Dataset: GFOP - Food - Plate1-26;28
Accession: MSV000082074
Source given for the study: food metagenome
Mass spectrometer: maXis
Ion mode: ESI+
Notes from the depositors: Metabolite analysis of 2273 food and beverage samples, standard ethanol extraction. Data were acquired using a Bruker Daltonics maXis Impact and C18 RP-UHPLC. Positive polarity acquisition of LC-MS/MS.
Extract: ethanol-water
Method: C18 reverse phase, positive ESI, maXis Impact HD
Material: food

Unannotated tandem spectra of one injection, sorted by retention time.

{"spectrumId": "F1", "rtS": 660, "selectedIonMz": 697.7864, "peak_list": [[141.1619, 4], [190.8961, 8], [203.0484, 4], [365.1036, 9], [697.7842, 100]]}

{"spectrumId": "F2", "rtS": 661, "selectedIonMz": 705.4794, "peak_list": [[203.0504, 14], [365.0984, 6], [683.1093, 5], [702.1097, 6], [702.4691, 5], [702.8022, 4], [703.4788, 4], [705.4798, 100]]}

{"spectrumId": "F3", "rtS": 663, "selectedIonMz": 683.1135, "peak_list": [[133.0803, 3], [190.8965, 5], [285.8130, 4], [301.2083, 3], [679.4294, 3], [679.9187, 4], [683.1092, 100]]}

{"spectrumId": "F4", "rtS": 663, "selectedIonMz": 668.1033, "peak_list": [[141.1612, 4], [177.1089, 4], [284.8065, 6], [668.1021, 100]]}

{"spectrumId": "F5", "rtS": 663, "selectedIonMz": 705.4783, "peak_list": [[190.8983, 7], [203.0472, 14], [683.1065, 10], [683.4447, 9], [702.1318, 12], [702.4592, 13], [702.7862, 5], [703.1263, 7], [705.4836, 100]]}

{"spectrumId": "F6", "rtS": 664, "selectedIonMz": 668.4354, "peak_list": [[117.0879, 3], [141.1593, 3], [284.8053, 3], [668.4348, 100]]}

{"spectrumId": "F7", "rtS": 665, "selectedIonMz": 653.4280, "peak_list": [[141.1574, 6], [653.4255, 100]]}

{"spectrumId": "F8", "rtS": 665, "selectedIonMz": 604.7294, "peak_list": [[310.3021, 6], [604.7267, 100]]}

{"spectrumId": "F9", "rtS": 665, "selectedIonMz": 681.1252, "peak_list": [[141.1613, 59], [384.3232, 58], [386.3217, 42], [679.1752, 100], [679.4353, 82]]}

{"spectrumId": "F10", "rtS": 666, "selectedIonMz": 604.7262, "peak_list": [[365.0957, 9], [604.7278, 100]]}

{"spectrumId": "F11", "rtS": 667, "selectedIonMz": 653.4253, "peak_list": [[653.4244, 97], [653.7559, 100]]}

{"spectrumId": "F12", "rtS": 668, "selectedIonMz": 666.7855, "peak_list": [[284.8096, 100]]}

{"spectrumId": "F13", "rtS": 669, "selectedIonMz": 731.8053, "peak_list": [[184.0706, 4], [235.1680, 4], [301.2135, 4], [731.8063, 100]]}

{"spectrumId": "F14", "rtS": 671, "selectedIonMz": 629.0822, "peak_list": [[389.2419, 3], [409.2540, 4], [447.2849, 3], [629.0810, 100]]}

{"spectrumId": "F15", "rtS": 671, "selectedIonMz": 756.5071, "peak_list": [[184.0702, 5], [365.1033, 5], [702.1204, 10], [702.4591, 8], [702.7924, 5], [731.8170, 6], [737.4810, 5], [756.5150, 100]]}

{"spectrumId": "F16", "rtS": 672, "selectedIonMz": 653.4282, "peak_list": [[141.1578, 5], [199.0899, 5], [649.9149, 8], [650.4761, 4], [653.4220, 100]]}

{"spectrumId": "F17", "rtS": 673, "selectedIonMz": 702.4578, "peak_list": [[365.0989, 8], [698.9467, 4], [702.4562, 100]]}

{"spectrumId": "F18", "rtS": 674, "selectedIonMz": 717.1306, "peak_list": [[199.2037, 4], [713.4883, 6], [713.9799, 4], [717.1313, 100]]}

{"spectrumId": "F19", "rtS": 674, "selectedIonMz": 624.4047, "peak_list": [[539.9949, 9], [558.0084, 4], [622.0165, 100], [624.4089, 14]]}

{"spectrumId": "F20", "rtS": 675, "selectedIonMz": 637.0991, "peak_list": [[264.2625, 100], [511.3301, 41], [634.8977, 80], [635.1552, 82], [635.4072, 65]]}

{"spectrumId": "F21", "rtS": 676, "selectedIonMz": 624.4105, "peak_list": [[477.9803, 4], [539.9946, 10], [558.0063, 4], [622.0159, 100], [624.4085, 13]]}

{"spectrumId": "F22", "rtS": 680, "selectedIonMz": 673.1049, "peak_list": [[671.4177, 14], [673.1075, 100]]}

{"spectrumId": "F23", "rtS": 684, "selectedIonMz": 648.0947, "peak_list": [[117.0868, 3], [175.1313, 4], [264.2632, 5], [313.1914, 3], [351.2206, 4], [365.1022, 6], [371.2293, 3], [380.2288, 5], [447.2840, 3], [644.7557, 4], [648.0917, 100]]}

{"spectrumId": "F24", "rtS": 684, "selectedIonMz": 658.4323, "peak_list": [[655.3974, 5], [658.4341, 100]]}

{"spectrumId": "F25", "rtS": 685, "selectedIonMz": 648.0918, "peak_list": [[389.2442, 4], [409.2585, 3], [505.3260, 3], [563.3657, 3], [632.0662, 3], [648.0927, 100]]}

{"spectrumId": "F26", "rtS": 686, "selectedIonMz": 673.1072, "peak_list": [[671.4214, 5], [673.1059, 100]]}

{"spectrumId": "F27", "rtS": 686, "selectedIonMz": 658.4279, "peak_list": [[330.2491, 5], [656.6705, 5], [658.4323, 100]]}

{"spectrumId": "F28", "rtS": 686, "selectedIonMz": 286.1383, "peak_list": [[115.0520, 17], [115.9609, 9], [116.9687, 13], [133.9703, 9], [135.0400, 29], [143.0431, 12], [171.0388, 14], [201.0497, 100], [202.0540, 8], [210.8747, 13], [220.8639, 10], [228.8893, 19], [238.8710, 9], [286.1345, 8]]}

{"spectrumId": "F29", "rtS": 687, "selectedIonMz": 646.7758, "peak_list": [[365.1023, 5], [409.7700, 5], [447.2736, 5], [467.3041, 7], [621.4115, 7], [632.4101, 5], [643.4207, 62], [643.7560, 100], [644.0916, 36], [644.4317, 15], [644.7585, 10]]}

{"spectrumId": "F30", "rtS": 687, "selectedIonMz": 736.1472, "peak_list": [[177.1106, 10], [736.1422, 100]]}

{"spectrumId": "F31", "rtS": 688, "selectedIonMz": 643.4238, "peak_list": [[117.0889, 6], [175.1284, 7], [313.1924, 6], [351.2204, 6], [380.2409, 6], [409.2428, 6], [447.2857, 6], [475.2708, 6], [505.3269, 7], [621.4160, 6], [632.4205, 6], [640.3959, 7], [641.4127, 6], [643.4222, 100]]}

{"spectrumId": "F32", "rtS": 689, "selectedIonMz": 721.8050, "peak_list": [[719.1990, 8], [719.4499, 11], [721.8043, 100]]}

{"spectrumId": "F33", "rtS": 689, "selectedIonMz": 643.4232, "peak_list": [[117.0859, 7], [157.1199, 7], [158.9569, 6], [409.7577, 6], [447.2835, 8], [467.2963, 6], [640.3989, 7], [641.8994, 6], [643.4200, 100]]}

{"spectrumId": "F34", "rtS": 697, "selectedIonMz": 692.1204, "peak_list": [[667.7759, 7], [692.1193, 100]]}

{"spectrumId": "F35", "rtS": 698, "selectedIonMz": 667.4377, "peak_list": [[438.2788, 4], [467.2933, 6], [481.2882, 5], [651.4175, 4], [651.7477, 3], [663.9199, 10], [664.1052, 4], [664.1709, 18], [664.4172, 9], [664.6697, 6], [667.4367, 100]]}

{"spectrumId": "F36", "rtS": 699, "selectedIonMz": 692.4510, "peak_list": [[85.0997, 6], [135.0005, 7], [190.8963, 8], [667.4366, 13], [667.7699, 6], [689.6764, 6], [690.1807, 6], [692.4543, 100]]}

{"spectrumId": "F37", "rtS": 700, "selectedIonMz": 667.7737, "peak_list": [[117.0901, 3], [380.2379, 3], [438.2825, 4], [496.3107, 3], [591.3682, 3], [651.4085, 3], [651.7602, 5], [652.4398, 3], [664.1664, 5], [664.4172, 6], [664.6740, 5], [667.7727, 100]]}

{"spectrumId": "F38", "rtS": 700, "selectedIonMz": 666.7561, "peak_list": [[331.2040, 6], [452.2742, 6], [505.3268, 6], [651.7474, 8], [652.0981, 6], [663.1149, 23], [663.4296, 16], [663.7734, 13], [663.9159, 8], [664.1688, 15], [664.4215, 22], [664.6814, 7], [664.9277, 11], [666.7537, 100]]}

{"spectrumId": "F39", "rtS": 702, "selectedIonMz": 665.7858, "peak_list": [[135.0002, 11], [158.9606, 12], [175.1306, 13], [417.2370, 17], [563.3661, 15], [621.4150, 15], [651.7578, 15], [652.0891, 12], [662.7684, 100], [663.1057, 79], [663.4429, 52], [663.7718, 49], [663.9199, 30], [664.1724, 35]]}

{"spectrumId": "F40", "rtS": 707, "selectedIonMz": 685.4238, "peak_list": [[685.4237, 100]]}

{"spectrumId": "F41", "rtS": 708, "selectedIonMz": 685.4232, "peak_list": [[685.4235, 100]]}

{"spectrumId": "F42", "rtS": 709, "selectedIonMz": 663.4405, "peak_list": [[158.9611, 7], [383.1316, 8], [439.1974, 30], [440.1960, 13], [495.2579, 100], [496.2595, 42], [497.2584, 7], [551.3181, 78], [552.3242, 30], [553.3286, 7], [607.3832, 49], [608.3813, 24], [609.3773, 7], [663.4401, 45]]}

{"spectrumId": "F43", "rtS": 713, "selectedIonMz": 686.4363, "peak_list": [[132.9834, 3], [417.2426, 3], [423.2494, 3], [510.8197, 3], [649.3981, 4], [671.1053, 3], [671.4304, 3], [683.1191, 4], [683.4319, 3], [686.4373, 100]]}

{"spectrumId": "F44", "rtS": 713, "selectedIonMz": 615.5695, "peak_list": [[158.9594, 2], [615.5678, 100]]}

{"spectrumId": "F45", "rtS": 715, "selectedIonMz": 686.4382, "peak_list": [[87.0416, 3], [134.9995, 6], [351.2326, 3], [409.2602, 4], [475.2823, 3], [533.3270, 4], [591.3688, 4], [621.4033, 4], [670.7783, 5], [671.1095, 6], [671.4417, 5], [682.7874, 5], [683.4348, 5], [686.4393, 100]]}

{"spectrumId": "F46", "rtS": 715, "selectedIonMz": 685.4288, "peak_list": [[200.1213, 10], [365.2150, 5], [417.2408, 7], [651.4197, 5], [670.7651, 8], [671.0972, 9], [682.1226, 24], [682.4457, 26], [682.7855, 13], [682.8336, 7], [683.1271, 13], [683.4543, 7], [685.4218, 100]]}

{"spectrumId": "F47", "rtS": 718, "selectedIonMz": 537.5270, "peak_list": [[281.2906, 15], [282.2735, 100], [283.2779, 18], [299.3005, 24], [300.3049, 5], [537.5244, 4]]}

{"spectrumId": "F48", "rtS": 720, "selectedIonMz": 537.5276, "peak_list": [[281.2906, 18], [282.2274, 4], [282.2743, 100], [283.2762, 19], [299.2996, 20], [300.3013, 5]]}

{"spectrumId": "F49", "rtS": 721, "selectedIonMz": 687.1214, "peak_list": [[438.2740, 4], [438.7722, 3], [447.2941, 3], [467.2959, 4], [563.3689, 3], [621.4076, 3], [685.3317, 3], [685.4272, 41], [687.1238, 100]]}

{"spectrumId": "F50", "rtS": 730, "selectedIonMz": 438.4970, "peak_list": [[134.9996, 11], [176.0673, 3], [436.4826, 4], [438.4967, 100]]}

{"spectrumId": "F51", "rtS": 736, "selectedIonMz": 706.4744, "peak_list": [[134.9994, 6], [409.2671, 6], [525.3364, 5], [703.5388, 8], [704.1946, 10], [704.4322, 6], [704.5112, 8], [706.4767, 100]]}
